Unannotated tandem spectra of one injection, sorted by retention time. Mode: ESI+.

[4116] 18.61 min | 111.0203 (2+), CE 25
87.0041[98],
96.0093[55],
97.0095[63],
98.5120[100],
99.5122[21],
108.5175[41],
113.9636[79],
115.9640[27],
131.9742[63],
154.9901[22]

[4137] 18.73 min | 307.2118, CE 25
155.0189[16],
171.0140[100],
172.0129[19],
194.0301[19],
202.0777[41],
223.1169[16],
239.1128[52],
287.7031[12],
296.7761[14],
307.2119[81]

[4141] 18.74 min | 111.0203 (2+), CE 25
87.0041[100],
96.0093[46],
97.0095[77],
98.5120[96],
99.5121[23],
108.5175[41],
113.9636[81],
115.9640[35],
131.9742[60],
154.9902[21]

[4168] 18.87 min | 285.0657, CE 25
103.9801[33],
159.9691[37],
188.0128[32],
191.0004[36],
202.0777[100],
239.0056[37],
244.0117[53],
262.0745[82],
263.8377[34]

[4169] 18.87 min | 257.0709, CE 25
64.3674[30],
129.3538[31],
143.0052[30],
173.5436[48],
185.4779[29],
202.0777[100],
204.5484[29],
215.9786[81]

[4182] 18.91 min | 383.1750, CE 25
159.9819[56],
170.0025[31],
188.0134[35],
198.0338[100],
202.0777[69],
269.1446[25],
271.1534[45],
274.0027[23],
360.1593[28],
376.1642[28]

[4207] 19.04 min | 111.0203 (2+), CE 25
87.0041[89],
96.0093[46],
97.0095[69],
98.5120[100],
108.5175[44],
111.0203[22],
113.9636[79],
115.9640[29],
131.9742[60],
133.9746[22]

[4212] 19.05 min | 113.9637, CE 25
55.0543[33],
69.0700[58],
71.0290[100],
79.0544[45],
86.0601[95],
86.8716[29],
90.0008[48],
91.0012[47],
91.0573[35],
96.0809[60]

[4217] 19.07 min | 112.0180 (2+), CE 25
97.0095[100],
98.0072[65],
99.5121[24],
106.0148[18],
108.5175[58],
109.5152[41],
112.0180[22],
115.9640[43],
117.9594[25],
133.9746[25]

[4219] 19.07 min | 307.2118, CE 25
71.0707[11],
150.9415[11],
153.0032[30],
155.0189[32],
171.0139[100],
202.0777[33],
221.1019[14],
239.1131[38],
289.2000[21],
307.2121[46]

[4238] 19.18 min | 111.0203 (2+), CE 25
87.0041[100],
96.0093[57],
97.0095[67],
98.5120[97],
99.5122[33],
108.5175[44],
113.9636[80],
115.9640[33],
131.9742[63],
154.9902[26]

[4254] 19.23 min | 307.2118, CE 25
150.9328[16],
150.9659[14],
153.0032[33],
155.0189[20],
171.0139[100],
202.0777[36],
209.2468[14],
221.1023[25],
239.1136[34],
307.2118[39]

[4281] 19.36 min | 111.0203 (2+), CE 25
77.9988[27],
87.0041[100],
88.0043[57],
89.5068[14],
97.0095[17],
98.5120[31],
99.5122[23],
113.9636[70],
115.9640[27],
131.9742[26]

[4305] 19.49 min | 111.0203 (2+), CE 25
87.0041[96],
96.0093[50],
97.0095[71],
98.5120[100],
99.5122[26],
108.5175[41],
111.0202[22],
113.9636[75],
115.9640[31],
131.9742[60]

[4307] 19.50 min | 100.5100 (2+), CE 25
55.0543[10],
60.0444[100],
83.0856[9]

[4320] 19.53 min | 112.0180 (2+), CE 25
88.0042[100],
89.0020[86],
97.0095[31],
98.0073[24],
99.5123[25],
100.5099[34],
115.9639[40],
116.9719[15],
117.9594[26],
133.9746[21]

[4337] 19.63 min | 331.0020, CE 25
98.9841[100],
155.0190[5],
171.0139[36],
174.9921[11],
176.9892[19],
194.0300[5],
239.1129[14],
252.9973[8],
307.2119[18],
308.2137[5]

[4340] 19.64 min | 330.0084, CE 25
98.9841[100],
155.0191[3],
171.0140[18],
174.9921[15],
176.9891[14],
194.0298[3],
239.1129[10],
252.9973[7],
307.2119[13]

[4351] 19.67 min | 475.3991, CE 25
133.0861[4],
155.0189[13],
171.0139[100],
194.0299[13],
202.0777[8],
223.1180[6],
239.1129[26],
391.3047[11],
392.3083[4],
475.3995[40]

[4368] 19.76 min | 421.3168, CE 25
376.2594[100],
377.2626[18],
421.3172[17]

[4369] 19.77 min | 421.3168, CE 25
293.1860[2],
302.1862[2],
376.2594[100],
377.2625[64],
378.2655[6],
421.3172[12]

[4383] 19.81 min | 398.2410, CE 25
129.0548[1],
398.2410[100]

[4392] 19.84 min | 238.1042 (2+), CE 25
89.0597[40],
150.9317[36],
151.1038[33],
172.9778[40],
173.5472[42],
202.0777[100],
221.8636[37],
240.2590[38],
249.6460[34],
290.7927[31]

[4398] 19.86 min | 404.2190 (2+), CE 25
173.5489[6],
202.0777[7],
302.1865[6],
376.2594[100],
377.2621[13],
404.2203[21],
430.1790[5],
432.1789[82],
433.1823[17],
434.1748[21]

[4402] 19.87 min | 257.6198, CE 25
57.0700[100],
150.9276[3],
150.9342[5],
167.0553[3],
183.9665[4],
202.0777[11],
216.0950[14],
225.0998[45],
230.1855[3],
236.1062[9]

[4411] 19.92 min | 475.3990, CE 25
155.0192[16],
171.0140[100],
194.0300[18],
202.0777[11],
239.1130[41],
376.2599[17],
391.3064[14],
431.1868[8],
447.1816[25],
475.4001[96]

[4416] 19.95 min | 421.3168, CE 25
376.2593[100],
377.2626[18],
421.3170[21]

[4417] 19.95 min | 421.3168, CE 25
202.0777[2],
302.1863[2],
376.2594[100],
377.2627[67],
378.2657[7],
421.3174[16]

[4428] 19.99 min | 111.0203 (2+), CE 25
69.0448[13],
77.9988[28],
87.0041[100],
88.0042[66],
97.0095[20],
98.5120[27],
99.5122[29],
113.9636[69],
115.9640[27],
131.9742[25]

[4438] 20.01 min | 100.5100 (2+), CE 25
55.0543[6],
60.0444[100],
83.0855[8]

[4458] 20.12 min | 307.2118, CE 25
110.0339[14],
121.8339[14],
150.9368[15],
155.0189[14],
171.0139[100],
202.0777[41],
221.1020[16],
239.1131[29],
289.2020[25],
307.2125[24]

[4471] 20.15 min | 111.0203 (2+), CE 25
87.0041[83],
96.0093[45],
97.0095[72],
98.5120[100],
99.5122[29],
108.5175[49],
111.0202[25],
113.9636[65],
115.9639[29],
131.9742[59]

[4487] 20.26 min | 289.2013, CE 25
88.0759[44],
106.0862[100],
143.1686[30],
150.9317[56],
150.9384[56],
150.9508[28],
176.8624[30],
202.0777[89],
226.1111[28],
284.2773[31]

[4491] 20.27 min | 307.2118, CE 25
73.0650[17],
171.0138[100],
176.1135[12],
189.1560[13],
194.0299[25],
202.0777[36],
239.1012[12],
239.1132[59],
245.0911[11],
307.2118[51]

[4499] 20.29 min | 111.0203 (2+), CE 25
77.9988[27],
87.0040[100],
88.0042[69],
89.5067[16],
97.0095[22],
98.5120[27],
99.5121[32],
113.9636[70],
115.9640[27],
131.9742[24]

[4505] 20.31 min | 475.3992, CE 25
155.0191[15],
171.0140[100],
172.0138[9],
194.0298[15],
202.0777[7],
239.1130[40],
262.1296[7],
391.3060[15],
407.3013[7],
475.3998[39]

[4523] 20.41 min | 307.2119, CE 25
73.0648[18],
155.0191[16],
171.0139[100],
186.0005[11],
202.0777[35],
223.1178[15],
239.1132[41],
256.0908[12],
262.9779[12],
307.2119[52]

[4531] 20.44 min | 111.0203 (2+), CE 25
77.9988[26],
87.0041[100],
88.0043[75],
97.0095[22],
98.5120[28],
99.5122[34],
113.9636[75],
115.9640[31],
131.9742[27],
133.9746[14]

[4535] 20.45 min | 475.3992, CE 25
153.0034[28],
155.0191[16],
171.0139[86],
202.0777[6],
221.1026[11],
223.1181[10],
239.1129[31],
391.3057[19],
457.3896[19],
475.3995[100]

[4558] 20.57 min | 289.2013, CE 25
64.0371[25],
106.0862[100],
137.8937[24],
150.9109[29],
150.9436[29],
202.0777[76],
227.2003[32],
262.8061[26]

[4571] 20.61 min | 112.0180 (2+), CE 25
88.0043[100],
88.5032[27],
89.0020[74],
97.0096[43],
98.0071[29],
99.5121[46],
100.5098[27],
115.9640[46],
117.9594[29],
133.9745[19]

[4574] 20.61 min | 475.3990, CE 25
155.0190[13],
171.0140[100],
172.0137[7],
194.0299[15],
202.0777[6],
239.1130[34],
240.1149[6],
262.1289[6],
391.3058[16],
475.3996[84]

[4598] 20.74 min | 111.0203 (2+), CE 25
77.9989[31],
87.0042[100],
88.0044[98],
97.0097[23],
98.5122[31],
99.5123[31],
113.9637[86],
115.9641[49],
131.9743[41],
133.9747[22]

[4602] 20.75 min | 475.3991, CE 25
153.0034[22],
155.0190[14],
171.0140[88],
202.0777[6],
221.1024[14],
239.1130[28],
391.3054[17],
457.3894[15],
458.3924[7],
475.3996[100]

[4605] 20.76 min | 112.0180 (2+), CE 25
88.0043[100],
88.5032[27],
89.0020[85],
97.0095[37],
98.0072[29],
99.5121[47],
100.5099[34],
115.9640[52],
117.9594[32],
133.9746[26]

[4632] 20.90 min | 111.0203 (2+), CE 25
87.0041[95],
96.0093[56],
97.0095[92],
98.5120[100],
99.5122[38],
108.5175[68],
111.0202[37],
113.9636[79],
115.9640[46],
131.9742[62]

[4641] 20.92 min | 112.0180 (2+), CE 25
88.0042[100],
88.5032[33],
89.0020[85],
97.0095[30],
98.0072[24],
99.5122[51],
100.5099[37],
115.9640[62],
117.9593[38],
133.9747[22]

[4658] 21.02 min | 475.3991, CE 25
155.0190[16],
171.0140[88],
172.0135[6],
194.0299[17],
223.1180[7],
239.1129[35],
262.1291[5],
391.3060[15],
407.3004[6],
475.3994[100]

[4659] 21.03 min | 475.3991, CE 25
153.0034[27],
155.0192[17],
171.0140[100],
172.0135[14],
202.0777[9],
221.1028[10],
239.1128[19],
391.3052[13],
458.3913[10],
475.3992[62]

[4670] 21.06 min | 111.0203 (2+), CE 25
69.0448[20],
77.9988[23],
87.0041[100],
88.0042[91],
97.0095[30],
98.5120[27],
99.5122[40],
113.9636[63],
115.9640[38],
131.9742[29]

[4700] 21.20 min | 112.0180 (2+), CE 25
88.0043[100],
88.5032[16],
89.0020[62],
97.0095[25],
98.0072[23],
99.5122[26],
100.5099[27],
115.9640[38],
117.9594[27],
133.9747[17]

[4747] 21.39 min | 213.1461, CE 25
68.0264[10],
131.9299[16],
149.9404[28],
150.9170[10],
150.9605[11],
168.9180[11],
198.8993[11],
202.0777[28],
205.9301[10],
213.1462[100]

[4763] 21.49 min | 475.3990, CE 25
155.0192[14],
171.0139[100],
172.0139[13],
194.0302[15],
202.0777[9],
239.1129[35],
240.1139[14],
391.3058[12],
392.3080[10],
475.3996[77]

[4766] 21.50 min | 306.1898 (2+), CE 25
104.2923[31],
153.0035[30],
171.0138[100],
173.5433[29],
202.0777[84],
239.1128[55],
289.2025[37],
367.0153[26],
400.2710[27],
439.1591[35]

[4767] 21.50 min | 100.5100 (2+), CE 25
55.0543[9],
60.0444[100],
83.0856[7],
150.9382[2]

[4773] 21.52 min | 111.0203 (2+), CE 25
69.0448[23],
77.9988[27],
87.0041[81],
88.0043[100],
97.0095[33],
98.5120[25],
99.5121[34],
113.9636[68],
115.9640[44],
131.9740[23]

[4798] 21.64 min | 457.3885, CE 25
88.0757[56],
98.1250[28],
117.8737[31],
118.9132[29],
137.0976[32],
171.0144[30],
202.0777[100],
216.9532[28],
228.7631[27],
293.1058[28]

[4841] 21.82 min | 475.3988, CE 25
155.0190[17],
171.0138[100],
172.0135[8],
194.0298[19],
223.1178[7],
239.1128[37],
240.1140[4],
262.1288[8],
391.3058[15],
475.3996[39]

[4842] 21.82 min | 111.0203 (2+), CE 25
69.0448[23],
77.9988[26],
87.0040[90],
88.0043[100],
97.0095[24],
98.5120[26],
99.5122[48],
113.9636[64],
115.9640[47],
131.9742[25]

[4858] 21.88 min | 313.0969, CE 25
91.0543[100],
118.9674[26],
149.0232[61],
159.9695[16],
175.0060[18],
176.9856[19],
202.0172[22],
202.0777[31],
290.1065[73],
294.2145[24]

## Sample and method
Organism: Homo sapiens
Mass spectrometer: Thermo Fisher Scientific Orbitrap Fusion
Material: breast milk
Clinical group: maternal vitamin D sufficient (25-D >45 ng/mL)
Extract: methanol
Run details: chromatography: Reversed phase; Phenomenex Luna C18 (100 mm x 1 mm, 3-micron, 100 angstrom Pore); vitamin d status: High; sample source: Maternal Breast Milk MS Ionization
Study: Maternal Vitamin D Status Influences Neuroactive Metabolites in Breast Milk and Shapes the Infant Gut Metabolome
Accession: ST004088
